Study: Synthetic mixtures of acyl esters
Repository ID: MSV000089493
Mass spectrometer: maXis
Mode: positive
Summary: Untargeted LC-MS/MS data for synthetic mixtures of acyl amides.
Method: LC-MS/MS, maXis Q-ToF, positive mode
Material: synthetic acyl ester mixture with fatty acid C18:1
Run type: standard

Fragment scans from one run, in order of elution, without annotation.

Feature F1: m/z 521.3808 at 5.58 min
225.0434[15]; 233.1122[17]; 257.0409[100]; 258.0457[16]; 275.1591[14]; 317.2047[18]; 321.2407[17]; 331.2238[16]; 519.4017[75]; 521.3807[73]

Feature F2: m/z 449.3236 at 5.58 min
193.0838[7]; 223.0914[8]; 237.1459[100]; 238.1496[14]; 251.1625[24]; 351.1367[10]; 446.3575[39]; 447.3653[41]; 449.3291[23]

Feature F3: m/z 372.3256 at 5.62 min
145.0983[18]; 159.1147[18]; 162.0900[14]; 176.1072[29]; 190.1235[30]; 199.1478[18]; 204.1374[18]; 213.1640[24]; 355.2627[76]; 372.3268[100]

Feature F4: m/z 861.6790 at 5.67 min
419.3127[5]; 420.3163[2]; 432.3451[3]; 451.3394[12]; 452.3432[4]; 463.3419[2]; 465.3552[100]; 466.3586[28]; 467.3632[4]; 468.3460[5]

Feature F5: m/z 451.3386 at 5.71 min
155.1052[11]; 159.0908[100]; 160.0950[13]; 169.0724[9]; 187.0852[8]; 188.0668[6]; 209.0781[6]; 415.3227[9]; 423.3339[7]; 451.3405[69]

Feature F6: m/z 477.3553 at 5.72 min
155.0667[3]; 181.0826[3]; 195.0976[3]; 362.1945[4]; 363.2008[2]; 435.3114[7]; 437.3242[8]; 474.3454[3]; 475.3372[5]; 477.3551[100]

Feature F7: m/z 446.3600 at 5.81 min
164.1048[3]; 322.3116[11]; 402.2990[22]; 403.3037[8]; 404.3172[7]; 405.3171[4]; 443.3349[14]; 444.2948[3]; 444.3450[31]; 446.3605[100]

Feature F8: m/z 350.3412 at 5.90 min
154.1213[5]; 156.1388[2]; 168.1381[5]; 182.1527[2]; 196.1678[2]; 210.1860[3]; 252.2328[1]; 280.2649[2]; 310.3106[2]; 350.3415[100]

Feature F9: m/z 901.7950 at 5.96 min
421.3279[4]; 458.3638[4]; 460.3770[5]; 465.3553[14]; 466.3602[3]; 503.4537[100]; 504.4573[33]; 505.3861[5]; 505.4609[6]; 506.3891[3]

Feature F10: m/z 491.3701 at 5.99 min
154.1231[6]; 193.0844[3]; 209.1172[3]; 228.1946[3]; 335.2194[5]; 449.3227[5]; 451.3372[11]; 488.4132[3]; 489.3533[5]; 491.3698[100]

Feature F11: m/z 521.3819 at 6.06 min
172.1332[17]; 195.0990[29]; 196.1015[8]; 218.1391[8]; 253.1427[8]; 321.2388[10]; 449.3293[15]; 518.3914[100]; 519.4000[95]; 521.3809[60]

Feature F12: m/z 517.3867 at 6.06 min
151.1470[2]; 181.0843[2]; 195.0980[40]; 196.1025[6]; 323.2964[7]; 345.2780[7]; 346.2831[3]; 475.3401[4]; 515.3696[3]; 517.3864[100]

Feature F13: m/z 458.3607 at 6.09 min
159.0963[1]; 178.1205[2]; 193.0842[1]; 195.0998[1]; 197.0749[1]; 255.1216[2]; 324.3283[6]; 325.3283[2]; 403.2977[2]; 458.3604[100]

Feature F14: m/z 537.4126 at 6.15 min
255.1561[6]; 294.2829[3]; 295.2817[4]; 312.3073[4]; 323.2552[5]; 420.3152[4]; 477.3568[3]; 534.3838[23]; 535.3953[37]; 537.4135[100]

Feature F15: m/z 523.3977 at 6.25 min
237.1468[6]; 251.1604[5]; 253.1783[6]; 267.1933[10]; 279.1923[7]; 293.2110[5]; 421.2928[4]; 520.4069[3]; 521.4179[9]; 523.3967[100]

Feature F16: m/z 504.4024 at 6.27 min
183.0982[18]; 221.1149[4]; 309.2052[8]; 347.2969[2]; 377.2662[6]; 465.3234[5]; 501.3379[4]; 501.3809[6]; 502.3803[10]; 504.4010[100]

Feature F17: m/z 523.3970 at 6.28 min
208.1436[3]; 223.1301[4]; 237.1467[9]; 267.1945[11]; 268.1946[3]; 279.1926[9]; 281.2082[3]; 520.4065[5]; 521.3862[15]; 523.3967[100]

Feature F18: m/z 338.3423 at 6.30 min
170.1520[43]; 181.1580[61]; 183.0619[64]; 209.0797[69]; 296.3321[49]; 336.2690[65]; 338.3435[100]

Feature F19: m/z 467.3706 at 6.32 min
184.1688[68]; 185.1718[7]; 202.1797[14]; 223.1283[6]; 237.1457[42]; 251.1613[13]; 267.1578[6]; 269.1702[16]; 293.2085[16]; 467.3706[100]

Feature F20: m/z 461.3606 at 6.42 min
179.0726[4]; 183.0620[5]; 195.0607[10]; 197.0679[4]; 197.1172[4]; 285.0097[3]; 293.1361[4]; 458.3460[7]; 459.3303[4]; 461.3599[100]

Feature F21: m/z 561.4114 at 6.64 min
153.1292[3]; 247.2115[2]; 263.2016[3]; 279.1036[3]; 279.1575[14]; 419.3178[7]; 447.3404[8]; 448.3534[3]; 559.4297[4]; 561.4090[100]

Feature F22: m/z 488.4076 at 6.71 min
157.1229[2]; 177.1626[2]; 181.1587[2]; 184.1688[12]; 185.1720[2]; 195.1779[2]; 206.1510[20]; 207.1557[2]; 209.0745[2]; 488.4084[100]

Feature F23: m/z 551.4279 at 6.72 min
237.1452[5]; 251.1630[6]; 267.1555[9]; 279.1913[5]; 281.2091[6]; 293.2096[5]; 295.2243[8]; 449.3243[4]; 549.4166[24]; 551.4282[100]

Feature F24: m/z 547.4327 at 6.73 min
225.1467[10]; 239.1617[12]; 251.1611[11]; 267.1570[39]; 268.1618[9]; 279.1968[11]; 295.2271[12]; 319.2253[13]; 545.4096[100]; 547.4288[77]

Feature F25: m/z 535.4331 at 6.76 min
167.1415[3]; 197.1134[4]; 211.1295[18]; 212.1348[2]; 251.1591[3]; 347.2904[3]; 493.3845[3]; 532.3925[3]; 533.4089[4]; 535.4335[100]

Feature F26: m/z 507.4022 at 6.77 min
153.1281[7]; 173.0695[5]; 209.0783[6]; 223.1297[5]; 242.2093[9]; 244.0987[8]; 265.1443[5]; 373.2666[9]; 505.3933[11]; 507.4020[100]

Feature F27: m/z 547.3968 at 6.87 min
152.0677[1]; 155.0655[1]; 265.1412[31]; 266.1448[4]; 267.1501[1]; 419.3130[8]; 420.3157[3]; 421.3215[1]; 545.4062[5]; 547.3965[100]

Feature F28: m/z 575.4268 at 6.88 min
155.1051[4]; 184.1673[3]; 195.1017[3]; 277.2163[3]; 293.1729[15]; 376.2820[4]; 419.3034[4]; 461.3641[10]; 573.4452[5]; 575.4225[100]

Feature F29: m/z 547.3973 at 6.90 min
149.1315[1]; 152.0664[2]; 245.2292[2]; 263.2367[2]; 265.1417[28]; 266.1443[4]; 419.3163[11]; 420.3184[3]; 545.4042[9]; 547.3973[100]

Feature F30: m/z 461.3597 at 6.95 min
179.0697[6]; 251.1249[4]; 299.0618[6]; 405.2125[5]; 458.3539[15]; 459.3349[16]; 461.3629[100]

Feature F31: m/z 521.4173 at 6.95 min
193.0809[3]; 205.1926[2]; 237.1446[16]; 238.1530[3]; 319.1818[2]; 518.3786[5]; 519.2596[2]; 519.3006[3]; 519.3613[5]; 521.4175[100]

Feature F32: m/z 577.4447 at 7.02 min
239.1261[3]; 251.1249[3]; 253.1409[3]; 293.1713[5]; 505.3836[9]; 533.3765[4]; 535.3973[3]; 574.4506[6]; 575.4166[86]; 577.4434[100]

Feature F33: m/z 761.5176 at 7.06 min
251.1237[16]; 252.1299[3]; 365.1923[36]; 366.1978[7]; 479.2599[13]; 533.3806[21]; 534.3867[5]; 647.4467[15]; 648.4518[6]; 761.5179[100]

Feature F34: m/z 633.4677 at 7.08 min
145.0987[8]; 245.1524[10]; 247.1686[9]; 273.1867[7]; 351.2126[13]; 353.2303[13]; 355.2626[100]; 356.2678[8]; 631.4598[11]; 633.4590[96]

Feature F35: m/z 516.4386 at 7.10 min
149.0448[5]; 167.0546[3]; 212.2001[11]; 213.2017[4]; 234.1823[17]; 235.1865[4]; 281.0513[6]; 299.0618[15]; 344.9745[5]; 516.4379[100]

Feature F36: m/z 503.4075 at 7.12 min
226.2165[6]; 255.1190[4]; 501.3762[100]; 503.4059[72]

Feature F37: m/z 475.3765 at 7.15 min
208.0802[6]; 472.3355[4]; 473.3452[52]; 475.3752[100]

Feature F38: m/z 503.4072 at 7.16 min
226.2160[6]; 237.1126[6]; 242.2078[6]; 501.3759[100]; 503.4047[78]

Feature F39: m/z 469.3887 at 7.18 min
155.1054[9]; 193.0839[9]; 208.0784[100]; 209.0801[14]; 221.1161[7]; 295.1496[11]; 311.1477[8]; 466.5322[8]; 467.2410[8]; 467.2940[10]

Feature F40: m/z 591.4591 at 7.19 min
253.1394[3]; 267.1558[53]; 268.1605[9]; 279.2326[2]; 321.2361[2]; 549.4094[3]; 588.4656[12]; 589.4364[22]; 589.4738[24]; 591.4598[100]

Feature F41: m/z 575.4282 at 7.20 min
251.1257[4]; 253.1766[3]; 293.1723[23]; 294.1771[3]; 419.3134[12]; 420.3156[4]; 533.3817[12]; 534.3862[4]; 573.4473[2]; 575.4275[100]

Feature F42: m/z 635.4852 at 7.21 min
208.1442[14]; 249.1465[36]; 263.1613[83]; 264.1637[12]; 295.1877[18]; 353.2300[46]; 354.2295[13]; 361.2721[32]; 633.4579[46]; 635.4846[100]

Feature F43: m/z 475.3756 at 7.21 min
179.0664[4]; 209.0763[4]; 387.3216[4]; 417.2635[5]; 473.3444[100]; 475.3757[11]

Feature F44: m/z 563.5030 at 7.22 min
167.0825[5]; 195.1720[5]; 197.0762[4]; 225.1463[5]; 239.1613[19]; 327.2228[4]; 347.2905[4]; 560.4311[5]; 560.4688[4]; 561.4001[100]

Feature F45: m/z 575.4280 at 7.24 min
251.1248[4]; 252.1265[1]; 293.1720[22]; 294.1750[3]; 419.3128[13]; 420.3165[3]; 533.3815[13]; 534.3840[5]; 535.3921[1]; 575.4277[100]

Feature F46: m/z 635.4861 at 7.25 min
249.1458[100]; 250.1504[17]; 263.1613[96]; 264.1650[16]; 295.1875[20]; 353.2307[21]; 361.2711[36]; 362.2771[12]; 633.4565[21]; 635.4846[38]

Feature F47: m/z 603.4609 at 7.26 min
165.0885[1]; 321.2037[13]; 322.2079[2]; 419.3127[4]; 447.3445[8]; 448.3442[2]; 461.3621[9]; 462.3659[2]; 601.4822[11]; 603.4603[100]

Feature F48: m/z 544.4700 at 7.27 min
181.0836[2]; 262.2143[6]; 308.2692[3]; 309.2725[2]; 350.3156[12]; 351.3209[2]; 503.3754[1]; 542.1249[1]; 542.4517[2]; 544.4697[100]

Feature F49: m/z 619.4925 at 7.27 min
237.1454[18]; 455.9882[4]; 475.9908[7]; 477.9903[8]; 540.0053[24]; 558.0182[8]; 559.4312[4]; 616.4916[11]; 617.4948[8]; 619.4897[100]

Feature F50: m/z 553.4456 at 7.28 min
163.1485[10]; 181.1578[8]; 206.1547[10]; 262.2161[100]; 263.2195[15]; 265.2535[13]; 550.4542[18]; 550.6288[57]; 551.4513[7]; 551.6334[38]

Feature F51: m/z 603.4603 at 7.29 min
321.2033[11]; 376.2795[2]; 419.3118[7]; 447.3442[3]; 461.3594[6]; 462.3625[2]; 489.3919[4]; 559.4294[3]; 601.4799[33]; 603.4608[100]

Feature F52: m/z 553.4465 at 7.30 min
163.1463[7]; 206.1555[8]; 209.0780[9]; 262.2176[23]; 263.2183[5]; 265.2523[13]; 550.4526[56]; 550.6291[100]; 551.4579[31]; 551.6291[48]

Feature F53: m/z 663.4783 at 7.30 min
265.1443[7]; 309.2068[7]; 335.2190[8]; 377.2667[22]; 379.2454[8]; 465.3193[20]; 533.3799[13]; 661.4823[15]; 661.5348[29]; 663.4769[100]

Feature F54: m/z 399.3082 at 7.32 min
197.0761[4]; 267.1150[5]; 341.3562[3]; 396.4195[10]; 397.2921[3]; 397.4207[10]; 399.3080[100]

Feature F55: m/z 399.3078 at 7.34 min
217.1042[5]; 341.0956[7]; 396.4200[17]; 397.4255[18]; 399.3090[100]

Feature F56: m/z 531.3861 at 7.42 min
149.1339[3]; 195.0997[2]; 226.2193[4]; 248.1966[4]; 249.2053[3]; 255.1199[2]; 528.4965[2]; 529.3660[3]; 529.4356[3]; 531.3871[100]

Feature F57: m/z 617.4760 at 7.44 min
197.0767[2]; 335.2180[12]; 336.2249[2]; 447.3417[9]; 461.3592[8]; 462.3652[3]; 475.3762[3]; 540.0060[3]; 615.4919[5]; 617.4785[100]

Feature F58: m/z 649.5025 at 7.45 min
249.1456[30]; 250.1492[6]; 263.1618[51]; 264.1652[10]; 277.1768[6]; 309.2061[6]; 361.2712[19]; 367.2459[100]; 368.2487[20]; 649.4996[68]

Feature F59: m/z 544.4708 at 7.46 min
195.0962[4]; 205.0865[4]; 265.1792[5]; 544.4727[100]

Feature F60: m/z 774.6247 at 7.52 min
213.1653[4]; 245.1518[8]; 289.2183[4]; 319.2397[4]; 337.2508[17]; 355.2605[17]; 397.3115[100]; 398.3124[31]; 415.3293[8]; 416.3246[4]
